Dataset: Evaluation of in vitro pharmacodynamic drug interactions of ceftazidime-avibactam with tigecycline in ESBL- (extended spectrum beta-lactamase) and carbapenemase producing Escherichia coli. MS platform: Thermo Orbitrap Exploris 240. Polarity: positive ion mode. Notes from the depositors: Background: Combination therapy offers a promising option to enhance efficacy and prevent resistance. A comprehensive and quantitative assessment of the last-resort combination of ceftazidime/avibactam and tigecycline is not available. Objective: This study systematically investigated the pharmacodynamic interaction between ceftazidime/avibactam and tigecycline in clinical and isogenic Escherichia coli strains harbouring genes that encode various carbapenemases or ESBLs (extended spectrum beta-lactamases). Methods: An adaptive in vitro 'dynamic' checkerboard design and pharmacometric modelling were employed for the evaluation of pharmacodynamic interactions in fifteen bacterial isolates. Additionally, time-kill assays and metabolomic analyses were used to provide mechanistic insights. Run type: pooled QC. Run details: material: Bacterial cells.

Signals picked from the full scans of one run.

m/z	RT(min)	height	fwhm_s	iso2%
382.2446	5.31	3.5e6	20	-
84.0806	5.31	1.5e6	10	-
637.3580	5.31	1.3e6	7	-
513.2816	5.31	6.3e5	10	-
87.0999	5.32	6.2e6	6	-
625.3911	5.32	1.0e6	12	-
588.3595	5.32	7.9e5	21	-
562.2898	5.32	6.2e5	12	-
356.2177	5.34	9.8e5	7	-
316.1865	5.34	6.9e5	18	-
72.0806	5.35	7.4e6	14	-
213.1233	5.35	2.8e6	20	-
227.1389	5.35	1.8e6	28	-
293.1129	5.35	1.2e6	7	-
132.1224	5.35	1.1e6	7	-
218.1515	5.35	1.0e6	8	-
412.1840	5.35	9.1e5	15	-
199.1076	5.35	6.1e5	12	-
69.0697	5.37	5.2e6	5	-
424.2076	5.37	2.1e6	7	-
618.3237	5.37	7.2e5	10	-
115.0865	5.38	2.4e6	11	-
480.3008	5.38	1.9e6	15	-
601.3911	5.38	1.6e6	8	-
610.3074	5.38	1.2e6	7	-
171.1491	5.38	1.1e6	11	-
215.1457	5.38	7.7e5	7	-
417.2610	5.38	6.8e5	17	-
211.1440	5.40	5.2e6	10	-
546.3491	5.40	4.6e6	13	-
638.4228	5.40	3.4e6	7	-
313.1948	5.40	3.3e6	12	-
132.0808	5.40	1.4e6	10	-
691.4224	5.40	1.4e6	11	-
433.2419	5.40	1.2e6	14	-
642.4177	5.40	8.2e5	8	-
587.3754	5.40	8.2e5	16	-
69.0697	5.42	5.8e6	6	-
72.0794	5.42	1.1e6	16	-
228.4189	5.42	6.8e5	19	-
92.1101	5.43	4.2e6	15	-
178.0861	5.43	3.6e6	14	-
209.1032	5.43	3.0e6	34	-
182.0922	5.43	1.6e6	9	-
257.1606	5.43	1.5e6	6	-
229.1676	5.43	1.5e6	8	-
577.3370	5.43	1.1e6	9	-
87.0933	5.43	8.6e5	10	-
657.3784	5.45	6.9e6	7	6
673.3522	5.45	3.5e6	6	9
116.0817	5.45	1.5e6	4	-
228.1646	5.45	1.2e6	6	-
212.1474	5.45	9.3e5	10	-
350.1474	5.45	8.3e5	9	-
479.2972	5.46	7.7e6	15	-
69.0697	5.46	6.1e6	7	-
453.2105	5.46	3.1e6	9	-
173.1283	5.46	2.9e6	13	-
629.3859	5.46	2.4e6	8	-
300.1915	5.46	1.5e6	12	-
295.1759	5.46	1.2e6	29	-
319.1991	5.46	1.2e6	7	-
667.3685	5.46	1.2e6	7	-
421.1603	5.46	1.0e6	7	-
603.3702	5.46	8.6e5	10	-
164.0705	5.48	4.8e6	13	-
384.1586	5.48	1.9e6	8	-
133.0988	5.48	1.7e6	20	-
437.2368	5.48	1.1e6	15	-
695.3964	5.48	6.0e5	12	-
566.3211	5.49	1.9e6	9	-
612.3591	5.49	1.6e6	8	-
677.4069	5.49	1.4e6	7	-
457.2634	5.49	8.2e5	7	-
596.3757	5.49	6.6e5	15	-
80.0493	5.49	6.0e5	14	-
221.0919	5.51	1.5e6	9	-
156.0420	5.51	1.5e6	21	-
640.4018	5.51	1.3e6	10	-
634.3435	5.51	1.2e6	11	-
297.1554	5.51	9.8e5	10	-
537.3390	5.51	7.3e5	7	-
233.1606	5.52	4.8e6	6	-
429.2704	5.52	2.9e6	22	-
132.1052	5.52	2.2e6	7	-
226.1471	5.52	1.1e6	6	-
330.2020	5.54	7.9e5	8	-
574.3438	5.54	7.5e5	6	-
394.1969	5.55	1.9e6	7	-
343.2336	5.55	1.4e6	10	-
132.1065	5.55	1.4e6	12	-
585.3597	5.55	8.4e5	9	-
511.2505	5.57	1.1e6	8	-
588.3021	5.57	1.0e6	10	-
490.1848	5.57	1.0e6	7	-
322.1758	5.57	8.3e5	7	-
209.1283	5.58	5.7e6	13	-
575.3214	5.58	1.8e6	11	-
227.1520	5.58	1.6e6	13	-
159.0762	5.58	1.3e6	7	-
72.0806	5.60	2.8e6	10	-
212.1392	5.60	1.9e6	10	-
373.1602	5.60	1.3e6	8	-
226.1608	5.60	1.2e6	12	-
226.1480	5.60	1.0e6	11	-
669.3594	5.60	9.2e5	6	-
603.3494	5.60	6.6e5	10	-
444.2125	5.62	6.1e6	6	4
120.0806	5.62	4.4e6	63	-
274.1872	5.62	6.0e5	7	-
596.3393	5.63	2.0e6	11	14
589.3222	5.63	1.0e6	6	-
644.3315	5.65	1.0e6	7	-
74.0599	5.65	8.9e5	18	-
296.1624	5.65	7.7e5	7	-
344.1926	5.66	1.1e6	7	-
521.2599	5.66	8.6e5	7	-
408.2126	5.68	1.0e6	10	-
215.1335	5.68	8.0e5	13	-
334.1395	5.68	6.6e5	9	-
452.2500	5.71	3.8e6	6	-
358.1607	5.71	1.3e6	8	-
119.0831	5.71	8.7e5	16	-
257.1466	5.71	7.1e5	15	-
227.1025	5.72	5.4e6	13	-
488.3186	5.72	2.3e6	8	-
255.1584	5.72	8.7e5	9	-
379.2054	5.72	8.1e5	21	-
118.0901	5.72	6.7e5	14	-
215.1423	5.75	4.5e6	5	-
378.2021	5.77	3.6e6	28	-
72.0807	5.77	2.0e6	8	-
377.1851	5.77	1.4e6	7	-
454.2656	5.77	8.0e5	12	-
70.0638	5.79	3.0e6	5	-
236.1684	5.79	1.7e6	17	-
215.0974	5.79	1.0e6	9	-
314.2185	5.80	4.5e6	9	-
546.3492	5.82	4.2e6	16	-
431.2974	5.82	2.9e6	8	-
215.1303	5.82	2.7e6	16	-
215.1240	5.82	1.5e6	6	-
215.1553	5.82	1.1e6	7	-
237.1234	5.83	4.7e6	11	-
441.2341	5.83	2.4e6	15	-
189.0739	5.83	2.1e6	8	-
329.1494	5.83	1.9e6	11	-
577.2975	5.83	1.7e6	9	-
592.3333	5.83	9.7e5	10	-
320.1635	5.83	6.1e5	7	-
216.1358	5.85	8.4e6	7	-
70.0647	5.85	5.7e6	31	-
356.1580	5.85	1.9e6	7	-
70.0637	5.86	4.3e6	4	-
429.2704	5.86	2.2e6	12	-
169.1334	5.86	1.4e6	8	-
340.1840	5.86	1.0e6	7	-
228.4171	5.86	9.2e5	14	-
253.0947	5.86	8.8e5	6	-
329.1341	5.86	8.7e5	15	-
215.0950	5.88	2.4e6	7	-
215.1514	5.88	2.1e6	7	-
588.3596	5.88	2.0e6	7	-
611.3754	5.88	1.3e6	11	-
603.3704	5.88	9.4e5	8	-
374.2284	5.89	4.6e6	7	-
141.0657	5.89	2.5e6	8	-
288.1915	5.89	1.9e6	7	-
500.2233	5.89	1.0e6	7	-
447.2235	5.89	9.9e5	9	-
182.0811	5.91	1.7e6	12	-
324.1318	5.91	6.7e5	7	-
90.0548	5.92	3.4e6	29	-
500.3076	5.92	2.9e6	7	-
566.3176	5.92	1.7e6	6	-
502.3231	5.92	1.4e6	7	-
273.1556	5.92	8.6e5	12	-
352.1865	5.92	8.4e5	7	-
312.1317	5.92	7.6e5	5	-
512.2711	5.92	7.0e5	7	-
435.2001	5.92	6.6e5	7	-
495.2809	5.94	3.5e6	6	-
76.0755	5.94	3.4e6	8	-
302.1497	5.94	1.7e6	7	-
144.1018	5.94	1.2e6	9	-
136.0757	5.94	9.2e5	6	-
559.3442	5.94	8.1e5	6	-
617.3860	5.94	7.1e5	7	-
430.2740	5.94	6.2e5	14	-
151.0615	5.96	5.5e6	4	-
488.3075	5.96	3.9e6	6	-
274.1760	5.96	3.5e6	6	-
574.3440	5.96	1.7e6	11	-
630.3160	5.96	1.3e6	7	-
157.0970	5.96	1.0e6	14	-
370.1736	5.96	8.0e5	15	-
61.0104	5.96	7.1e5	6	-
217.0970	5.96	7.1e5	7	-
497.2600	5.96	6.0e5	6	-
357.2129	5.99	5.1e6	8	-
